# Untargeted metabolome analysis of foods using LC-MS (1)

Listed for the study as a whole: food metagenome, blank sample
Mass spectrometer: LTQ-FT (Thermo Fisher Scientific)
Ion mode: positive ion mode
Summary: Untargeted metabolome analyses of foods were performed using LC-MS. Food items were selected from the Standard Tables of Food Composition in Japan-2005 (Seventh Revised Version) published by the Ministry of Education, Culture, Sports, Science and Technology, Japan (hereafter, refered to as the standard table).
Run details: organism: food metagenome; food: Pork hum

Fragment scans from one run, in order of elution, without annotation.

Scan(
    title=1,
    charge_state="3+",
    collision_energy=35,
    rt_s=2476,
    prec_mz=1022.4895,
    peaks=[
    (678.4481,114),
    (687.4887,174),
    (846.8892,150),
    (973.5955,90),
    (1004.3542,116),
    (1010.5504,519),
    (1046.5597,266),
    (1057.6548,110),
    (1271.3002,95),
    (1373.6166,197),
    (1692.7120,198),
    (1928.6625,195),
    (1936.7677,134),
    (1946.2325,358),
    (1950.5183,288),
    (1953.9187,227),
    (1958.5546,308),
    (1961.4955,306),
    (1976.3654,583),
    (1981.4303,999),
    (1987.8630,92),
    (1993.1555,107)
]
)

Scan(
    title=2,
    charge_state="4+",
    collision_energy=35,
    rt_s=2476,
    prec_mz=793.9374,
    peaks=[
    (508.2239,75),
    (607.3149,128),
    (736.5203,549),
    (850.3304,999),
    (883.2463,431),
    (916.2764,175),
    (955.7536,111),
    (956.6169,56),
    (1860.4594,79),
    (1886.4301,66),
    (1891.6359,117),
    (1930.6608,200),
    (1943.9972,355),
    (1944.8425,423),
    (1946.7429,154),
    (1964.7413,203),
    (1971.0790,67),
    (1971.8204,92),
    (1981.4235,67),
    (1983.1271,76),
    (1993.3085,116),
    (1994.5985,74)
]
)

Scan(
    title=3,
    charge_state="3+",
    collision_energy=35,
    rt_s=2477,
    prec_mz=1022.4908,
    peaks=[
    (687.4619,243),
    (846.8552,202),
    (949.9124,99),
    (952.4711,98),
    (983.8257,95),
    (1010.6230,696),
    (1046.6084,236),
    (1373.6705,141),
    (1692.6937,256),
    (1839.9540,276),
    (1946.4664,999),
    (1956.8822,134),
    (1960.9764,190),
    (1962.9105,160),
    (1966.1917,142),
    (1967.7819,219),
    (1969.4011,185),
    (1974.0829,164),
    (1977.2917,108),
    (1985.8719,549),
    (1997.6335,91),
    (1999.4509,148)
]
)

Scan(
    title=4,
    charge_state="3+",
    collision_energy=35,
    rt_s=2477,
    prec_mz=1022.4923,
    peaks=[
    (678.4948,108),
    (687.4420,222),
    (744.0641,121),
    (846.9764,180),
    (952.4049,126),
    (982.9392,244),
    (1001.9260,141),
    (1004.9119,255),
    (1010.7656,999),
    (1046.4790,324),
    (1359.3114,118),
    (1373.7423,230),
    (1423.4437,108),
    (1692.9221,370),
    (1941.7429,202),
    (1949.6720,113),
    (1962.5819,157),
    (1966.6117,134),
    (1969.9332,212),
    (1970.7120,108),
    (1980.0275,239),
    (1991.0867,804)
]
)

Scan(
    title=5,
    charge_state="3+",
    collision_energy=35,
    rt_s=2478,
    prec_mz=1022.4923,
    peaks=[
    (950.2190,161),
    (1827.1628,159),
    (1844.2025,411),
    (1859.9865,128),
    (1869.2112,144),
    (1872.3406,136),
    (1889.3124,142),
    (1890.2234,285),
    (1896.5432,255),
    (1900.1637,434),
    (1944.0687,86),
    (1952.1451,101),
    (1960.6820,361),
    (1967.3951,230),
    (1971.0515,153),
    (1974.1814,114),
    (1978.2185,807),
    (1979.7585,109),
    (1983.3912,999),
    (1987.2971,236),
    (1988.8158,154),
    (1998.4236,852)
]
)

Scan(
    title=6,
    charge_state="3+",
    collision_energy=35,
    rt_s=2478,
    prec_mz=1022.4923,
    peaks=[
    (678.7050,215),
    (687.7098,763),
    (744.3663,252),
    (845.1923,149),
    (846.7255,200),
    (847.4315,213),
    (976.8655,176),
    (983.1279,319),
    (1005.0176,251),
    (1010.4138,216),
    (1011.0195,999),
    (1046.4640,432),
    (1047.3757,171),
    (1057.8093,188),
    (1373.6547,191),
    (1374.6873,263),
    (1692.7191,367),
    (1693.7141,426),
    (1933.4817,417),
    (1936.6595,239),
    (1970.8505,314),
    (1995.7419,208)
]
)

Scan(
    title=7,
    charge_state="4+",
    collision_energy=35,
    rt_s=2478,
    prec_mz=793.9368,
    peaks=[
    (736.5724,381),
    (770.9949,202),
    (773.8471,175),
    (850.3605,683),
    (882.9859,301),
    (894.6809,179),
    (900.3325,675),
    (916.3225,181),
    (955.8211,320),
    (1776.3949,418),
    (1872.7550,220),
    (1881.8378,181),
    (1919.3551,258),
    (1960.5267,402),
    (1965.3344,999),
    (1980.1096,433),
    (1987.0486,292),
    (1987.9867,445),
    (1990.5531,508),
    (1995.5162,887),
    (1996.2018,386),
    (1997.9202,396)
]
)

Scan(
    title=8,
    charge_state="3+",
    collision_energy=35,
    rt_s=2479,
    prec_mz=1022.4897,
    peaks=[
    (678.8490,165),
    (687.3910,371),
    (950.1655,275),
    (952.5383,180),
    (975.5052,151),
    (976.9636,155),
    (983.0466,170),
    (1004.5691,221),
    (1010.5823,883),
    (1046.3352,420),
    (1162.5417,135),
    (1355.5481,163),
    (1373.8751,270),
    (1423.1766,149),
    (1579.5217,184),
    (1692.7692,626),
    (1903.5140,144),
    (1919.0504,146),
    (1951.5920,999),
    (1985.1295,813),
    (1994.0289,139),
    (1997.7330,149)
]
)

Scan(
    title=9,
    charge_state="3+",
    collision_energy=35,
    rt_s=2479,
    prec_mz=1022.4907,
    peaks=[
    (678.5861,152),
    (687.5493,705),
    (743.9485,179),
    (845.0516,149),
    (846.9314,247),
    (952.5442,188),
    (983.0629,340),
    (1005.0800,147),
    (1010.7657,999),
    (1046.4495,372),
    (1373.6864,386),
    (1377.6071,146),
    (1579.7511,194),
    (1692.6774,578),
    (1693.8704,332),
    (1828.1022,165),
    (1856.7416,249),
    (1924.8258,382),
    (1964.6830,509),
    (1976.0958,157),
    (1988.5709,154),
    (1991.1075,158)
]
)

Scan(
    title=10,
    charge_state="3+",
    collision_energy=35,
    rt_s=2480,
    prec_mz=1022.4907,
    peaks=[
    (838.1323,49),
    (889.7734,68),
    (1010.5724,73),
    (1056.4570,61),
    (1873.5282,97),
    (1879.0995,69),
    (1880.9796,674),
    (1886.2003,163),
    (1903.6459,63),
    (1921.9132,106),
    (1925.5178,447),
    (1928.7405,224),
    (1933.9701,219),
    (1936.9832,150),
    (1938.8798,237),
    (1956.9357,91),
    (1975.0227,94),
    (1978.7133,156),
    (1988.6031,518),
    (1993.3607,57),
    (1995.4750,139),
    (1999.6971,999)
]
)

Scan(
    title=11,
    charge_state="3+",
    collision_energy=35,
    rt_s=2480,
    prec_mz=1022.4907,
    peaks=[
    (678.7230,179),
    (687.6602,550),
    (744.2034,126),
    (845.2169,142),
    (847.1736,158),
    (952.5875,144),
    (983.2795,281),
    (1002.3269,119),
    (1005.0002,161),
    (1010.9175,999),
    (1046.4861,297),
    (1047.5095,232),
    (1057.8784,151),
    (1359.7145,118),
    (1373.6052,186),
    (1374.6237,176),
    (1423.5916,145),
    (1692.7577,386),
    (1693.7645,386),
    (1888.4977,520),
    (1932.9764,100),
    (1960.8905,111)
]
)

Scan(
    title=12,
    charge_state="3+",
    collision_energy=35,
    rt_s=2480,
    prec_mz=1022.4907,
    peaks=[
    (687.7146,344),
    (688.4906,113),
    (744.2449,98),
    (845.3234,107),
    (847.1138,155),
    (952.5121,110),
    (977.5964,150),
    (983.4587,325),
    (1002.1234,110),
    (1005.2339,130),
    (1011.2371,999),
    (1046.5266,152),
    (1047.5094,143),
    (1057.9209,109),
    (1058.7189,141),
    (1373.6205,126),
    (1692.7161,110),
    (1693.7458,198),
    (1694.7186,210),
    (1936.6615,141),
    (1968.6063,201),
    (1976.9164,102)
]
)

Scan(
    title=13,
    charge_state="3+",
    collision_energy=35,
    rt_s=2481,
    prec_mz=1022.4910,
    peaks=[
    (687.5248,478),
    (743.9974,134),
    (846.8687,166),
    (952.3217,110),
    (976.9746,121),
    (982.9591,187),
    (1004.9357,283),
    (1010.9381,999),
    (1046.4592,377),
    (1153.5062,105),
    (1359.0537,143),
    (1373.6637,313),
    (1423.3608,152),
    (1579.7120,146),
    (1692.7791,358),
    (1693.8582,219),
    (1962.5875,235),
    (1977.1512,898),
    (1978.3346,106),
    (1979.5743,350),
    (1993.5256,494),
    (1994.5345,298)
]
)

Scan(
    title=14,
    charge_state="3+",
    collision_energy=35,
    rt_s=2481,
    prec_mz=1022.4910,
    peaks=[
    (838.0934,58),
    (936.0653,108),
    (950.0160,102),
    (977.1172,71),
    (1004.7633,101),
    (1037.8978,64),
    (1043.9016,57),
    (1842.3689,73),
    (1879.5876,96),
    (1899.7062,169),
    (1941.0602,999),
    (1946.5558,70),
    (1958.3479,734),
    (1975.7765,63),
    (1980.2074,164),
    (1982.6713,132),
    (1984.8015,360),
    (1988.8503,196),
    (1992.7389,104),
    (1994.7810,579),
    (1996.6954,607),
    (1999.1462,71)
]
)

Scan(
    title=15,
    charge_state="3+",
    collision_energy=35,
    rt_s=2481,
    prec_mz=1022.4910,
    peaks=[
    (678.8105,111),
    (687.4562,318),
    (688.0921,210),
    (744.2975,136),
    (847.0781,384),
    (952.4379,209),
    (976.9482,107),
    (983.1775,376),
    (1001.7478,123),
    (1004.8357,129),
    (1010.9183,999),
    (1046.4486,278),
    (1047.6693,139),
    (1057.8015,152),
    (1359.6445,135),
    (1373.6379,214),
    (1374.6007,178),
    (1423.6603,122),
    (1692.7592,252),
    (1693.7367,301),
    (1964.9244,118),
    (1983.0934,169)
]
)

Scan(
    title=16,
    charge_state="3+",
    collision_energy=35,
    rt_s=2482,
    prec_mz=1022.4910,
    peaks=[
    (687.6959,281),
    (688.5697,104),
    (847.3033,158),
    (952.6479,125),
    (983.4844,228),
    (1005.1868,143),
    (1011.2236,999),
    (1046.5422,137),
    (1047.5157,102),
    (1360.1742,94),
    (1373.8047,93),
    (1374.8053,126),
    (1580.6733,87),
    (1692.7214,92),
    (1693.6458,195),
    (1694.5758,203),
    (1871.9880,220),
    (1909.1644,106),
    (1933.4026,135),
    (1936.3551,86),
    (1962.5901,113),
    (1964.4099,395)
]
)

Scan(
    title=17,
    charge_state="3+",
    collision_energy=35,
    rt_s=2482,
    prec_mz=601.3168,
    peaks=[
    (341.3098,101),
    (429.1370,47),
    (499.5484,656),
    (500.4328,48),
    (531.1763,96),
    (549.0856,558),
    (557.8962,61),
    (563.6317,181),
    (575.1866,46),
    (576.3083,76),
    (589.5604,181),
    (590.1730,161),
    (679.1568,526),
    (680.1543,49),
    (689.2715,58),
    (706.5339,52),
    (722.6994,999),
    (723.5430,109),
    (788.2964,54),
    (796.2404,245),
    (797.0947,47),
    (805.4412,65)
]
)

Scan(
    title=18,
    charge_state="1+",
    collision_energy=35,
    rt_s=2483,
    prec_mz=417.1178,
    peaks=[
    (255.0752,999)
]
)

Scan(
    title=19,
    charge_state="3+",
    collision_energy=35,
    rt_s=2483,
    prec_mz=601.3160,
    peaks=[
    (341.2602,155),
    (342.1970,86),
    (499.5345,999),
    (525.2018,108),
    (531.1616,93),
    (548.9977,691),
    (557.7678,129),
    (563.5632,182),
    (575.2835,65),
    (576.3088,107),
    (589.6365,326),
    (590.4180,214),
    (678.9258,458),
    (679.6083,290),
    (689.3026,87),
    (706.3603,110),
    (722.5131,739),
    (723.1294,765),
    (788.4485,77),
    (796.2963,364),
    (797.2061,71),
    (805.3347,70)
]
)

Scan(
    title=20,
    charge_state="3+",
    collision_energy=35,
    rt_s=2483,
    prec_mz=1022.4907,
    peaks=[
    (687.7319,304),
    (744.3810,104),
    (847.2662,135),
    (950.1718,96),
    (952.5170,84),
    (983.5269,371),
    (1002.3030,79),
    (1005.2883,90),
    (1011.2737,999),
    (1046.4606,188),
    (1047.4851,123),
    (1058.3209,97),
    (1373.7225,134),
    (1374.6967,137),
    (1424.1803,136),
    (1693.8279,201),
    (1694.8932,249),
    (1954.7177,411),
    (1959.2869,88),
    (1971.5081,431),
    (1988.1366,621),
    (1990.8429,86)
]
)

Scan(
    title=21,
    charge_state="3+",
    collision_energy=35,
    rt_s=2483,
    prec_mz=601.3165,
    peaks=[
    (341.1861,110),
    (342.2216,34),
    (359.2768,32),
    (429.1387,40),
    (446.3321,32),
    (490.7766,71),
    (499.5272,616),
    (525.2638,36),
    (531.3203,56),
    (549.0180,474),
    (557.8351,75),
    (563.5464,203),
    (575.2366,41),
    (576.2355,61),
    (589.7504,288),
    (679.0953,552),
    (689.1314,56),
    (706.3371,31),
    (722.6794,999),
    (788.3853,52),
    (796.2137,214),
    (805.6817,62)
]
)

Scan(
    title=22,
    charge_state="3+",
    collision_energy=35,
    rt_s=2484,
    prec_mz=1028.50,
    peaks=[
    (1010.4294,107),
    (1844.2628,151),
    (1895.9479,198),
    (1896.9720,278),
    (1912.2389,335),
    (1915.9523,215),
    (1920.6573,134),
    (1926.0839,314),
    (1926.7643,144),
    (1933.6447,160),
    (1938.6873,116),
    (1944.6805,138),
    (1947.2401,239),
    (1949.8811,358),
    (1953.4052,367),
    (1963.3181,544),
    (1964.7137,327),
    (1969.4744,115),
    (1978.1106,153),
    (1982.0292,308),
    (1993.0880,397),
    (1998.2142,999)
]
)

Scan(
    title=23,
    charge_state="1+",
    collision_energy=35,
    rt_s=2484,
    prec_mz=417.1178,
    peaks=[
    (255.0987,999)
]
)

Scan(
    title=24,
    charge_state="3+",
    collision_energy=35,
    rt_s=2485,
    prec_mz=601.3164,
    peaks=[
    (341.2888,144),
    (342.2559,89),
    (359.1744,46),
    (446.3196,60),
    (499.5575,640),
    (525.3825,79),
    (531.1490,74),
    (548.9100,573),
    (549.5119,137),
    (563.5746,257),
    (575.3747,66),
    (576.2430,80),
    (589.8506,360),
    (590.5948,50),
    (605.4568,66),
    (679.1406,538),
    (689.1943,63),
    (706.3623,54),
    (722.6548,999),
    (788.4749,66),
    (796.2476,277),
    (805.4935,46)
]
)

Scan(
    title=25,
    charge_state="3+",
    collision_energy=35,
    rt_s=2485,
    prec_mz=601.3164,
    peaks=[
    (341.2508,134),
    (342.2701,50),
    (359.2252,41),
    (446.2808,44),
    (490.6091,45),
    (499.5245,708),
    (531.2747,69),
    (549.0509,608),
    (557.6312,69),
    (563.6033,208),
    (575.4028,48),
    (576.2636,78),
    (589.9203,421),
    (678.9575,234),
    (679.6981,272),
    (689.2371,63),
    (722.7083,999),
    (723.5690,162),
    (788.4924,39),
    (796.0085,141),
    (796.6727,209),
    (805.4434,50)
]
)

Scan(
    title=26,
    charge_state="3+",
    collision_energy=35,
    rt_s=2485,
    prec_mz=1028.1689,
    peaks=[
    (841.9375,126),
    (988.9550,178),
    (1083.6970,134),
    (1098.0542,150),
    (1106.9219,147),
    (1175.3304,153),
    (1207.1871,120),
    (1240.1635,143),
    (1864.3202,256),
    (1867.4115,125),
    (1884.0448,180),
    (1918.4158,342),
    (1921.2775,112),
    (1949.3182,488),
    (1955.3967,533),
    (1957.9657,426),
    (1966.0592,129),
    (1970.5858,596),
    (1973.0331,439),
    (1978.2491,999),
    (1979.4760,604),
    (1992.7260,454)
]
)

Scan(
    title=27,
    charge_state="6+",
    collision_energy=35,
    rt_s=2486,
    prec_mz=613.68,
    peaks=[
    (586.2156,42),
    (590.4354,58),
    (593.9708,677),
    (634.9664,53),
    (677.1916,51),
    (688.2555,67),
    (695.8999,56),
    (705.3001,60),
    (706.7900,120),
    (709.0019,47),
    (710.6074,54),
    (713.5817,89),
    (717.8909,163),
    (730.0865,84),
    (737.3388,72),
    (738.0652,58),
    (742.1468,999),
    (813.2205,65),
    (1977.0188,56),
    (1980.6161,44),
    (1983.5793,73),
    (1998.7802,113)
]
)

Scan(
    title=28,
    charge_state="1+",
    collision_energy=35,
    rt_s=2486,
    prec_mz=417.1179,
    peaks=[
    (255.0461,999)
]
)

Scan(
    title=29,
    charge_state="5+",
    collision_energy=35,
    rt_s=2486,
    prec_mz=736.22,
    peaks=[
    (614.3051,162),
    (684.7604,93),
    (701.6191,120),
    (706.9910,154),
    (710.3109,147),
    (766.9191,999),
    (795.2027,97),
    (823.2700,118),
    (827.9766,118),
    (855.4193,300),
    (860.0136,697),
    (878.9258,67),
    (883.5844,192),
    (888.1795,72),
    (891.7150,76),
    (896.6814,65),
    (1895.0487,72),
    (1940.6444,90),
    (1969.8586,95),
    (1990.6847,697),
    (1996.3019,664),
    (1998.4202,66)
]
)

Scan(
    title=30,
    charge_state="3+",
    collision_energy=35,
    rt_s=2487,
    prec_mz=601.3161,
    peaks=[
    (341.1774,126),
    (359.2202,40),
    (429.3062,39),
    (499.5559,620),
    (525.2092,64),
    (531.2546,95),
    (548.9488,539),
    (549.5865,111),
    (557.4557,64),
    (563.5305,192),
    (575.1443,44),
    (576.2814,93),
    (589.6713,251),
    (590.3437,62),
    (605.7864,38),
    (679.0337,277),
    (679.6348,99),
    (689.1063,57),
    (706.4810,64),
    (722.6735,999),
    (796.2342,239),
    (805.3757,62)
]
)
